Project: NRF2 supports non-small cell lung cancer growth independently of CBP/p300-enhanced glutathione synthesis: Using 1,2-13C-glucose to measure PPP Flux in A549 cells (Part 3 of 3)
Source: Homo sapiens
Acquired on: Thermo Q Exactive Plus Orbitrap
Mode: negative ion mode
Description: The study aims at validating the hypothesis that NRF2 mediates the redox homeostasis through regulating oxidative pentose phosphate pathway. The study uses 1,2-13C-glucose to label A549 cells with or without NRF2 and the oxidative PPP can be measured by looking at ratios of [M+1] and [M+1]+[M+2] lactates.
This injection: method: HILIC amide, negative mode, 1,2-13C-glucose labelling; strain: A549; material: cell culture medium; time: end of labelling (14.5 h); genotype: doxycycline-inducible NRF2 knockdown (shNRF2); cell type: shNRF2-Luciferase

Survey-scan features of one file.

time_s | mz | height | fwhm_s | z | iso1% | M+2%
214 | 263.985 | 1.0e5 | 4 | - | - | -
214 | 296.126 | 9.0e4 | 2 | - | - | -
214 | 145.041 | 1.1e6 | 4 | - | - | -
214 | 73.019 | 8.6e5 | 6 | 1 | 4 | -
214 | 114.055 | 7.1e5 | 4 | 1 | 10 | -
214 | 103.030 | 6.0e5 | 6 | - | - | -
214 | 133.041 | 3.7e5 | 4 | - | - | -
214 | 371.119 | 3.0e5 | 2 | - | - | -
214 | 113.023 | 2.5e5 | 7 | - | - | -
214 | 125.899 | 2.2e5 | 4 | - | - | -
214 | 141.010 | 2.0e5 | 7 | - | - | -
214 | 105.018 | 1.5e5 | 11 | - | - | -
214 | 187.103 | 9.0e4 | 6 | - | - | -
214 | 149.045 | 8.5e4 | 5 | - | - | -
214 | 87.007 | 2.9e5 | 8 | - | - | -
214 | 185.093 | 1.8e5 | 6 | - | - | -
214 | 284.990 | 1.8e5 | 12 | - | - | -
214 | 114.027 | 1.7e5 | 6 | - | - | -
214 | 223.073 | 1.7e5 | 5 | - | - | -
214 | 117.048 | 1.6e5 | 4 | - | - | -
214 | 240.100 | 1.4e5 | 3 | - | - | -
214 | 85.028 | 1.3e5 | 24 | - | - | -
214 | 74.031 | 8.5e4 | 4 | - | - | -
214 | 159.102 | 7.9e4 | 13 | - | - | -
214 | 166.076 | 7.8e4 | 2 | - | - | -
214 | 124.065 | 3.3e5 | 6 | - | - | -
214 | 248.089 | 1.8e5 | 3 | - | - | -
214 | 213.149 | 1.3e5 | 18 | - | - | -
214 | 197.092 | 1.2e5 | 39 | - | - | -
215 | 249.095 | 1.4e6 | 7 | 1 | 7 | -
215 | 222.076 | 1.2e6 | 7 | 1 | 9 | -
215 | 117.018 | 8.3e5 | 12 | 1 | 9 | -
215 | 280.988 | 2.5e5 | 7 | - | - | -
215 | 246.121 | 2.4e5 | 6 | - | - | -
215 | 202.025 | 1.9e5 | 16 | - | - | -
215 | 72.019 | 7.6e4 | 4 | - | - | -
215 | 186.099 | 9.1e5 | 6 | - | - | -
215 | 93.048 | 1.3e5 | 2 | - | - | -
215 | 92.042 | 9.6e4 | 7 | - | - | -
215 | 167.082 | 1.3e5 | 3 | - | - | -
216 | 141.010 | 2.5e5 | 4 | - | - | -
216 | 128.003 | 1.3e5 | 14 | - | - | -
216 | 346.552 | 9.5e4 | 4 | - | - | -
216 | 366.993 | 8.8e4 | 20 | - | - | -
216 | 157.544 | 9.8e4 | 2 | - | - | -
216 | 122.023 | 8.9e4 | 5 | - | - | -
216 | 313.931 | 5.9e5 | 17 | - | - | -
216 | 141.069 | 2.3e5 | 9 | - | - | -
216 | 61.972 | 1.5e5 | 2 | - | - | -
216 | 217.105 | 9.4e4 | 5 | - | - | -
216 | 117.927 | 8.2e5 | 2 | - | - | -
216 | 220.995 | 3.8e5 | 67 | 1 | 14 | -
217 | 219.007 | 2.3e5 | 37 | - | - | -
217 | 174.961 | 9.4e4 | 10 | - | - | -
217 | 116.971 | 9.3e4 | 2 | - | - | -
217 | 122.032 | 8.2e4 | 24 | - | - | -
217 | 110.024 | 8.2e4 | 16 | - | - | -
217 | 119.016 | 1.7e6 | 2 | - | - | -
217 | 201.534 | 4.6e5 | 4 | - | - | -
217 | 141.011 | 2.4e5 | 3 | - | - | -
217 | 343.065 | 1.3e5 | 5 | - | - | -
217 | 295.920 | 7.6e4 | 13 | - | - | -
217 | 154.946 | 5.8e5 | 8 | - | - | -
217 | 173.081 | 2.6e5 | 6 | - | - | -
217 | 155.946 | 9.1e4 | 3 | - | - | -
217 | 126.055 | 7.6e4 | 14 | - | - | -
217 | 171.065 | 5.8e5 | 4 | 1 | 10 | -
217 | 232.924 | 4.7e5 | 18 | - | - | -
217 | 174.992 | 2.0e5 | 38 | - | - | -
217 | 179.539 | 1.1e5 | 7 | - | - | -
217 | 209.004 | 8.4e4 | 18 | - | - | -
218 | 342.062 | 6.2e5 | 5 | - | - | -
218 | 404.078 | 3.6e5 | 5 | 1 | 25 | -
218 | 202.036 | 1.4e5 | 4 | - | - | -
218 | 227.165 | 1.1e5 | 5 | - | - | -
218 | 153.000 | 9.5e4 | 3 | - | - | -
218 | 299.006 | 9.4e5 | 43 | - | - | -
218 | 146.907 | 2.2e5 | 4 | - | - | -
218 | 119.946 | 2.1e5 | 14 | - | - | -
218 | 125.899 | 2.0e5 | 3 | - | - | -
218 | 193.014 | 1.1e5 | 3 | - | - | -
218 | 62.003 | 1.0e5 | 2 | - | - | -
218 | 130.956 | 8.5e4 | 21 | - | - | -
218 | 434.052 | 7.5e4 | 6 | - | - | -
218 | 217.011 | 1.5e5 | 4 | - | - | -
218 | 157.050 | 1.5e5 | 27 | - | - | -
218 | 391.908 | 9.7e4 | 10 | - | - | -
218 | 298.060 | 8.6e4 | 2 | - | - | -
218 | 95.980 | 7.6e4 | 7 | - | - | -
219 | 314.930 | 2.0e5 | 33 | - | - | -
219 | 156.943 | 1.1e5 | 28 | - | - | -
219 | 116.971 | 1.1e5 | 2 | - | - | -
219 | 162.939 | 8.1e4 | 14 | - | - | -
219 | 234.921 | 8.0e4 | 8 | - | - | -
219 | 233.924 | 7.6e4 | 14 | - | - | -
219 | 315.928 | 9.2e4 | 12 | - | - | -
219 | 139.998 | 8.2e4 | 6 | - | - | -
219 | 117.927 | 9.0e5 | 3 | - | - | -
219 | 286.912 | 1.4e5 | 7 | - | - | -
219 | 124.983 | 1.1e5 | 2 | - | - | -
